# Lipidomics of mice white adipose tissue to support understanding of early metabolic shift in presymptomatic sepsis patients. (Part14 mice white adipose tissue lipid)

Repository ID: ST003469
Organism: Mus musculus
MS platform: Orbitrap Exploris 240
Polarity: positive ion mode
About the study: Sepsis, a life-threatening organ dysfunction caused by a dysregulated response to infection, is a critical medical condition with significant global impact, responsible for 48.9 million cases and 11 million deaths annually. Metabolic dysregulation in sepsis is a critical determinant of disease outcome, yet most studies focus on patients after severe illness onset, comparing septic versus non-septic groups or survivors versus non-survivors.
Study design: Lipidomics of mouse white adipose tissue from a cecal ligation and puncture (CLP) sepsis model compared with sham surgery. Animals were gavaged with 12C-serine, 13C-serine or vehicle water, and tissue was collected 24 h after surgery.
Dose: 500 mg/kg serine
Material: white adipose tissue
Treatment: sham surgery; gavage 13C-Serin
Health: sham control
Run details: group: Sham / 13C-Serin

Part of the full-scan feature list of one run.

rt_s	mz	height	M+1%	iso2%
470	593.158	2.1e6	49	35
470	452.362	2.0e6	33	-
470	806.567	1.5e6	57	-
470	968.259	1.2e6	86	80
470	468.336	8.4e5	32	-
470	834.600	7.2e5	52	-
470	701.171	7.0e5	-	-
470	817.192	6.5e5	82	81
470	580.494	5.9e5	-	-
470	488.434	4.6e5	-	-
470	740.522	4.3e6	46	12
470	908.293	3.2e6	77	70
470	894.277	1.9e6	76	66
470	954.242	4.8e5	75	91
471	873.159	8.9e5	87	79
472	880.261	3.5e6	78	65
472	941.230	8.8e5	93	46
472	857.184	8.6e5	84	69
472	940.228	7.8e5	-	-
472	640.588	7.0e5	32	-
475	720.554	5.9e5	-	-
475	1045.204	3.8e5	93	-
476	717.526	4.6e5	-	-
476	1118.280	3.8e5	-	-
478	951.195	6.6e5	-	-
478	1222.198	2.7e6	66	-
478	1164.136	1.7e6	-	-
478	792.592	1.2e6	-	-
478	301.058	8.4e5	-	-
479	975.281	1.7e6	-	-
479	266.999	1.0e6	-	-
480	225.043	3.5e6	-	-
480	958.299	2.8e6	-	-
480	950.283	2.4e6	-	-
480	1221.203	1.8e6	-	-
480	762.200	1.6e6	-	-
480	248.059	1.2e6	-	-
480	854.249	4.0e6	-	-
480	926.459	2.1e6	-	-
480	227.022	1.7e6	-	-
480	415.037	1.6e6	-	-
480	231.820	1.5e6	-	-
481	268.978	5.3e6	-	-
481	817.213	5.2e6	58	33
481	909.247	2.7e6	-	-
481	925.080	2.4e6	-	-
481	231.321	2.3e6	-	-
481	911.249	2.0e6	-	-
481	1165.137	1.6e6	109	-
481	283.030	1.4e6	-	-
481	231.814	1.0e6	-	-
481	429.089	5.1e6	39	-
481	371.101	4.8e6	39	-
481	285.010	4.4e6	-	-
481	655.123	1.9e6	-	-
481	341.018	1.6e6	-	-
481	941.285	1.5e6	-	-
481	286.009	1.1e6	-	-
482	816.214	5.8e6	-	-
482	951.281	5.1e6	-	-
482	308.025	4.0e6	-	-
482	834.224	3.7e6	67	-
482	938.286	3.0e6	-	-
482	932.216	2.6e6	-	-
482	976.282	2.3e6	79	-
482	231.064	1.7e6	-	-
482	855.248	1.6e6	-	-
482	906.314	1.6e6	-	-
482	463.130	1.6e6	-	-
482	231.314	1.5e6	-	-
482	269.978	1.3e6	-	-
482	519.139	1.3e6	-	-
482	232.070	1.0e6	-	-
483	231.071	3.4e6	-	-
483	357.067	2.3e6	-	-
483	925.461	2.2e6	-	-
483	231.571	2.1e6	-	-
483	926.078	1.9e6	-	-
483	907.315	1.8e6	-	-
483	361.026	1.7e6	-	-
483	281.051	1.6e6	-	-
483	892.293	1.4e6	-	-
483	227.449	1.4e6	-	-
483	925.427	4.3e6	90	-
483	653.125	4.2e6	58	-
483	833.225	3.7e6	-	-
483	445.120	3.0e6	-	-
483	939.287	2.9e6	-	-
483	300.062	1.9e6	-	-
483	223.064	1.9e6	-	-
483	446.121	1.8e6	-	-
485	878.282	2.0e6	-	-
485	971.313	1.7e6	-	-
485	957.298	5.8e6	-	-
485	767.541	3.3e6	31	-
485	940.286	2.3e6	41	-
485	879.284	2.2e6	-	-
485	910.220	2.1e6	-	-
487	744.260	1.2e6	-	-
487	702.212	1.6e6	-	-
